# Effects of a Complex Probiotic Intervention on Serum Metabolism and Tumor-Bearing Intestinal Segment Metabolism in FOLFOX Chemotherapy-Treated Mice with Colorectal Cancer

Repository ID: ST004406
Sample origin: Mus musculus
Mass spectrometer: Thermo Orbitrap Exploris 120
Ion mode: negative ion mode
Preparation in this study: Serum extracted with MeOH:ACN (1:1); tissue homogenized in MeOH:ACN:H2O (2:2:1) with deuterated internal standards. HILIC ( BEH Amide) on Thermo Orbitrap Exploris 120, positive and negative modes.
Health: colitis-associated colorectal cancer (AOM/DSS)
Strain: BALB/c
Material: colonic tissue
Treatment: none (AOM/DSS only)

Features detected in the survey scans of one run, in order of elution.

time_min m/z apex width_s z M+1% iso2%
2.07 208.985 7.7e4 16 - - -
2.07 491.088 7.7e4 5 - - -
2.07 179.037 7.6e4 8 - - -
2.08 225.926 3.3e5 24 - - -
2.08 410.266 2.3e5 3 - - -
2.09 151.061 5.3e5 5 - - -
2.09 201.057 2.5e5 4 - - -
2.11 189.040 5.3e5 4 - - -
2.11 286.176 3.6e5 3 - - -
2.12 296.073 7.0e5 4 1 10 -
2.12 302.054 5.9e5 4 - - -
2.12 284.061 3.9e5 12 1 9 -
2.12 231.943 1.1e5 19 - - -
2.12 433.845 8.3e4 11 - - -
2.12 233.077 8.1e4 4 - - -
2.12 164.937 8.1e4 32 - - -
2.13 162.939 8.3e5 36 - - -
2.13 369.227 5.1e5 7 1 23 -
2.13 279.134 1.3e5 4 - - -
2.13 470.274 1.1e5 3 - - -
2.13 291.044 1.1e5 4 - - -
2.13 492.256 1.0e5 3 - - -
2.13 508.230 8.2e4 3 - - -
2.14 265.118 4.1e5 3 - - -
2.14 121.944 1.0e5 30 - - -
2.14 160.061 9.9e4 4 - - -
2.15 206.974 4.5e5 28 - - -
2.15 247.042 4.1e5 4 - - -
2.15 119.947 3.2e5 26 - - -
2.15 244.896 1.8e5 21 - - -
2.15 184.047 1.6e5 4 - - -
2.18 188.971 2.1e5 5 - - -
2.18 172.994 1.7e5 4 - - -
2.18 183.001 1.2e5 21 - - -
2.18 205.961 1.2e5 5 - - -
2.18 128.959 9.0e4 5 - - -
2.18 129.975 8.2e4 6 - - -
2.19 201.124 8.3e5 4 1 8 -
2.19 202.987 4.9e5 7 - - -
2.19 187.009 4.7e5 7 1 12 14
2.20 231.134 6.7e5 4 - - -
2.20 129.030 5.9e5 7 - - -
2.20 86.024 2.8e5 9 - - -
2.20 142.975 2.5e5 9 - - -
2.20 235.108 1.6e5 3 - - -
2.20 316.111 1.3e5 4 - - -
2.20 214.007 1.1e5 7 - - -
2.20 187.108 1.0e5 3 - - -
2.22 127.001 6.7e5 9 - - -
2.22 306.070 3.8e5 4 - - -
2.22 306.057 2.7e5 3 - - -
2.22 336.080 2.3e5 4 - - -
2.22 322.044 2.2e5 4 - - -
2.22 328.039 2.1e5 4 - - -
2.22 303.095 1.8e5 4 - - -
2.22 302.098 1.2e5 4 - - -
2.22 344.013 9.0e4 3 - - -
2.22 305.055 8.7e4 7 - - -
2.22 305.073 8.2e4 3 - - -
2.22 273.065 8.1e4 7 - - -
2.23 319.069 9.8e4 3 - - -
2.25 144.030 7.1e5 9 1 5 -
2.25 126.019 5.8e5 9 1 6 -
2.25 229.007 3.8e5 8 - - -
2.25 240.046 1.2e5 26 - - -
2.25 82.029 9.9e4 7 - - -
2.25 244.981 9.6e4 7 - - -
2.26 230.996 3.0e5 3 - - -
2.26 148.970 1.0e5 35 - - -
2.28 219.080 1.1e5 3 - - -
2.29 101.980 2.0e5 33 - - -
2.29 116.972 9.0e4 35 - - -
2.30 180.027 1.5e5 17 - - -
2.31 143.991 6.1e5 44 - - -
2.31 222.951 3.9e5 31 - - -
2.31 249.091 3.5e5 4 - - -
2.31 484.932 8.7e4 22 - - -
2.31 256.012 8.7e4 27 - - -
2.31 190.071 8.6e4 3 - - -
2.31 334.068 8.2e4 2 - - -
2.33 468.957 8.0e4 22 - - -
2.34 278.087 2.9e5 10 1 14 -
2.34 159.965 1.6e5 41 - - -
2.34 260.077 1.0e5 9 - - -
2.35 256.058 5.3e5 6 1 10 31
2.35 251.103 5.2e5 3 - - -
2.35 231.134 4.4e5 3 - - -
2.35 220.082 2.9e5 7 - - -
2.35 119.034 2.4e5 7 - - -
2.35 568.266 2.4e5 3 1 28 -
2.35 174.067 1.4e5 4 - - -
2.35 98.020 1.3e5 23 - - -
2.35 280.103 1.2e5 6 - - -
2.36 215.028 2.6e5 3 - - -
2.36 314.064 2.1e5 9 - - -
2.36 544.266 1.6e5 3 - - -
2.36 212.053 1.2e5 3 - - -
2.36 546.282 1.0e5 3 - - -
2.36 288.039 8.6e4 3 - - -
2.36 264.073 7.7e4 16 - - -
